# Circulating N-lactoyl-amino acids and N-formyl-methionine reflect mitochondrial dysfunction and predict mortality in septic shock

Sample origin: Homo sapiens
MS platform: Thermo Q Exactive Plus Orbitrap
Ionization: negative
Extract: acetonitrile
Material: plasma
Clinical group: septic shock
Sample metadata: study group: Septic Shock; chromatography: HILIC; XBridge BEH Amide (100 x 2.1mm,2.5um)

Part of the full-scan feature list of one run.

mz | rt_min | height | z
105.019 | 4.81 | 5.3e6 | -
324.073 | 4.81 | 3.8e6 | 1
215.033 | 4.81 | 2.0e6 | 1
217.083 | 4.81 | 1.8e6 | 1
419.120 | 4.83 | 1.2e7 | 1
199.969 | 4.84 | 1.3e7 | 1
653.184 | 4.84 | 3.2e6 | 1
116.072 | 4.86 | 8.9e7 | 1
326.088 | 4.86 | 2.6e7 | 1
193.018 | 4.86 | 5.9e6 | 1
451.103 | 4.86 | 1.9e6 | -
146.046 | 4.88 | 2.9e7 | 1
686.194 | 4.88 | 2.2e6 | 1
128.035 | 4.90 | 5.7e7 | 1
124.007 | 4.90 | 1.2e7 | 1
484.113 | 4.90 | 3.9e6 | 1
359.099 | 4.92 | 1.1e8 | 1
719.204 | 4.92 | 8.1e6 | 1
169.062 | 4.98 | 2.1e6 | -
141.017 | 5.00 | 8.7e6 | -
261.029 | 5.00 | 4.5e6 | 1
264.088 | 5.02 | 1.5e7 | 1
276.091 | 5.02 | 3.6e6 | 1
87.009 | 5.02 | 2.9e6 | -
114.056 | 5.04 | 3.3e7 | 1
131.035 | 5.04 | 2.4e6 | -
287.052 | 5.06 | 7.3e8 | 1
111.020 | 5.06 | 2.7e8 | 1
243.062 | 5.06 | 2.2e7 | 1
194.960 | 5.06 | 3.7e6 | -
294.119 | 5.06 | 3.6e6 | 1
112.017 | 5.06 | 2.2e6 | -
71.765 | 5.06 | 1.8e6 | -
187.072 | 5.06 | 1.8e6 | -
89.025 | 5.08 | 6.1e7 | -
124.007 | 5.08 | 9.0e6 | -
175.072 | 5.08 | 8.1e6 | 1
132.067 | 5.08 | 2.9e6 | -
268.082 | 5.08 | 2.9e6 | -
205.054 | 5.08 | 2.4e6 | -
